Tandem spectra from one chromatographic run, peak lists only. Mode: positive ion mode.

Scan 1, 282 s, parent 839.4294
20-100%: 839.4298
0-20%: 263.0458 347.1626 347.6646 348.1640 428.1928 428.6942 429.1955 429.6964 430.1930 455.1035 677.3737 836.4201 836.9206 837.4244 837.9258

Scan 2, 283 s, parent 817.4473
20-100%: 163.0363 239.2204 313.2621 314.2663 331.2734
0-20%: 84.9940 91.0058 96.9958 109.0708 127.0111 145.0239 164.0399 240.2240 257.2321 315.2689 325.1018 332.2776

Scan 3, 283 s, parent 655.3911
20-100%: 239.2198 313.2621 314.2651
0-20%: 84.9938 85.0664 91.0058 95.0532 109.0711 123.0890 127.0120 137.1063 145.0232 163.0361 240.2240 257.2330 275.2407 315.2681 331.2722 332.2762

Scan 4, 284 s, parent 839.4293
20-100%: 839.4289
0-20%: 96.9969 121.0738 145.0209 163.0366 265.2358 283.2522 335.0541 339.2764 347.1628 357.2878 428.1938 428.6960 677.3662

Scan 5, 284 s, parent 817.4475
20-100%: 163.0363 239.2200 313.2624 314.2657 331.2736
0-20%: 84.9948 91.0065 96.9962 97.0691 109.0690 127.0113 145.0229 164.0387 221.2111 240.2238 257.2332 325.1050 332.2803 701.3791

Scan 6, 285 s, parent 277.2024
20-100%: 79.0190 91.0208 93.0371 107.0554 121.0720 135.0897
0-20%: 67.0153 77.0031 81.0350 83.0518 92.0273 94.0398 95.0173 95.0540 99.9548 105.0142 105.0382 108.0620 109.0694 117.0371 119.0556 129.0429 131.0586 133.0745 136.0940 143.0613 145.0743 147.0905 149.1066 157.0741 159.0964 161.1079 171.0954 175.0879 235.1512 277.2024

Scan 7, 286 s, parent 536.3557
20-100%: 104.0757 132.0746 536.3563
0-20%: 105.0794 133.0760 252.1301 333.1645

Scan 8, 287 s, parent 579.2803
20-100%: 353.2570 354.2603
0-20%: 115.0064 148.9959 212.9620 230.9747 248.9885 313.2622 341.0400 342.0432 355.2634 579.2800

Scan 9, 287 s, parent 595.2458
20-100%: 264.9538 282.9659 300.9770 375.0178 595.2454
0-20%: 144.9557 160.9883 180.9270 182.9746 200.9875 240.9521 246.9424 258.9639 265.9550 283.9695 284.9619 295.1840 296.1905 296.9786 301.9795 302.9827 313.1922 331.2036 332.2051 338.9973 357.0065 369.2220 376.0216 387.2350 467.1916 507.2212 535.2225 577.2354 591.3669 592.3755 593.3761

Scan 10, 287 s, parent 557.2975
20-100%: 239.2205 313.2618 314.2658
0-20%: 83.0504 85.0673 95.0537 97.0686 99.0854 108.9982 109.0709 123.0881 127.0124 137.1055 151.1229 165.1402 190.9796 221.2079 240.2240 257.2325 275.2414 315.2672 331.2747 487.2844

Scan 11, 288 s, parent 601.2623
20-100%: 601.2626
0-20%: 136.9934 198.9456 228.9543 270.9715 288.9848 302.9754 313.2658 325.0093 335.2053 345.0113 346.0118 363.2415 489.2065 598.2457 599.2445

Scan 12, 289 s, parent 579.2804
20-100%: 353.2570
0-20%: 115.0076 148.9951 230.9758 248.9883 341.0403 347.1645 347.6609 354.2601 355.2632 395.2671 445.2980 579.2784

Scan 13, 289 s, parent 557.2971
20-100%: 239.2205 313.2621 314.2652
0-20%: 71.0495 81.0347 85.0675 95.0530 97.0694 109.0708 123.0884 190.9799 221.2075 240.2238 257.2312 275.2437 315.2704 331.2729

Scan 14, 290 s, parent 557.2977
20-100%: 239.2201 313.2620 314.2655
0-20%: 71.0492 81.0353 83.0513 85.0669 95.0532 97.0690 109.0709 123.0882 137.1059 151.1231 165.1404 190.9797 221.2079 240.2240 257.2327 258.2362 275.2439 315.2682 331.2740

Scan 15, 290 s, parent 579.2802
20-100%: 353.2567 354.2603
0-20%: 148.9956 212.9639 230.9762 248.9884 341.0402 355.2645 395.2701 481.3094 579.2802

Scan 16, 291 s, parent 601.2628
20-100%: 601.2624
0-20%: 270.9728 271.9759 272.9701 286.9611 288.9842 313.2639 335.2025 343.0165 345.0130 393.2501 598.2468 599.2411

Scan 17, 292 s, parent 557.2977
20-100%: 239.2202 313.2619 314.2658
0-20%: 71.0489 81.0349 83.0511 85.0671 95.0530 97.0689 99.0849 109.0708 111.0866 123.0884 137.1059 151.1230 190.9802 221.2088 240.2238 257.2325 275.2431 315.2675 331.2736

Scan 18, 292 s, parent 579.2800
20-100%: 353.2567 354.2607
0-20%: 148.9953 212.9634 230.9763 248.9877 341.0407 355.2634 395.2685 579.2793

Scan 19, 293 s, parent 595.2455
20-100%: 282.9659 300.9773 595.2449
0-20%: 124.9631 130.0223 134.0550 144.0394 160.9866 182.9743 190.0501 200.9880 219.0008 240.9535 242.9683 246.9426 264.9547 265.9581 283.9692 284.9611 295.1818 301.9807 313.1933 314.1952 331.2055 332.2082 349.2175 357.0063 369.2227 375.0188 387.2362 467.1943 493.2109 535.2227 536.2245 577.2346 592.3488

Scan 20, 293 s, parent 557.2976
20-100%: 239.2203 313.2620 314.2659
0-20%: 71.0490 81.0352 83.0515 85.0673 95.0531 97.0689 109.0708 111.0863 123.0884 127.0108 137.1053 151.1232 165.1399 190.9804 221.2079 240.2239 257.2324 275.2441 315.2688 331.2734

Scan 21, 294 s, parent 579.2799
20-100%: 353.2566
0-20%: 230.9761 248.9882 341.0394 354.2616 513.3010 579.2807

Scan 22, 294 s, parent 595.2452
20-100%: 282.9661 300.9777 595.2451
0-20%: 124.9624 130.0215 142.9761 144.9552 160.9910 182.9751 190.0508 200.9866 218.9999 228.9306 240.9507 246.9430 264.9537 265.9556 283.9711 284.9644 295.1791 301.9796 313.1934 314.1963 331.2054 332.2094 357.0060 369.2231 370.2264 375.0189 387.2335 388.2383 467.1932 535.2197 559.2228 577.2332 578.2377

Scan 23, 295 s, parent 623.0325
20-100%: 477.9865 540.0039 558.0156 623.0318
0-20%: 289.9312 331.9433 351.9508 393.9630 413.9718 415.9666 455.9830 457.9808 475.9899 541.0056

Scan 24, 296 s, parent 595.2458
20-100%: 264.9529 282.9660 300.9766 595.2458
0-20%: 124.9634 142.9752 144.9556 182.9751 190.0516 200.9865 219.0020 240.9517 242.9699 246.9439 264.9960 283.9703 295.1806 301.9808 302.9801 313.1925 331.2044 332.2023 347.1628 347.6620 357.0060 369.2214 375.0183 387.2360 439.2292 467.1963 493.2068 535.2231 559.2241 562.3739 563.3670 577.2339

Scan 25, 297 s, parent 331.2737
20-100%: 81.0357 83.0497 85.0667 95.0536 97.0689 107.0544 109.0701 123.0886 239.2179 313.2641
0-20%: 71.0479 77.0038 79.0178 93.0383 97.0323 99.0841 108.0606 113.1045 121.0731 122.0757 131.0605 135.0890 137.1060 139.0857 149.1090 151.1186 157.0755 175.1238 195.0968 211.0885 219.1947 220.1933 240.2244 257.2335 275.2404 329.2001

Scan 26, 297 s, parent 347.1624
20-100%: 130.9737 147.0051 148.9865 156.0118 158.9719 176.9843 191.0051 219.0330 228.0398 266.1307 275.1383 293.0412 311.0531 331.2063 347.1617
0-20%: 95.0524 96.9964 165.0184 166.9986 170.9734 172.9894 182.0127 188.9851 200.9864 203.0035 217.0198 218.9974 221.0135 233.0170 237.0108 237.0459 251.0286 294.0455 295.1809 313.1955 338.1566

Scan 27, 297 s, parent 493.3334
20-100%: 239.2208 313.2624 314.2663
0-20%: 71.0493 81.0348 83.0504 85.0677 95.0530 97.0699 99.0838 109.0711 111.0886 121.0727 123.0878 135.0900 137.1060 151.1232 165.1394 219.1917 221.2068 236.1322 237.2046 238.2072 240.2244 257.2323 275.2436 311.2447 312.2504 329.2582 331.2745 332.2769 347.1614 347.6617 481.2180

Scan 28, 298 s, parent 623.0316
20-100%: 477.9864 540.0037 558.0150 623.0323
0-20%: 289.9314 331.9434 351.9510 393.9632 413.9704 415.9664 455.9828 457.9788 475.9899 478.9810 541.0057

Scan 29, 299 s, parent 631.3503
20-100%: 610.4325 631.3501
0-20%: 104.0751 123.0489 132.0748 140.0433 158.9726 215.0084 226.2099 250.1050 264.9564 267.1219 293.0445 311.1839 317.1558 329.1907 367.2048 387.2024 391.2405 405.1902 429.2650 435.1560 503.2003 513.3026 529.2662 530.2784 542.2958 587.2238 595.2452 611.4327 612.4370 613.2610 622.0376 628.2846 628.3814 629.3867

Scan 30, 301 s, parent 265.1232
20-100%: 130.9743 148.9869 156.0121 166.9998
0-20%: 81.0349 93.0376 95.0527 96.9966 98.9433 100.9601 112.9612 117.9987 118.9891 127.0082 127.9949 131.9782 135.0900 140.9595 142.9763 147.0060 152.9620 158.9725 170.9736 172.9885 176.9839 191.0021 203.0034 209.0134 217.0199 218.9994 227.0051 233.0166 237.0110 245.0150 251.0284 265.1233

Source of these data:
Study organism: Rivulariaceae
Instrument: maXis
Sample: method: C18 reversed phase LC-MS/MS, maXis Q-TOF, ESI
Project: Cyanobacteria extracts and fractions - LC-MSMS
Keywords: Rivulariaceae, Cyanobacteria
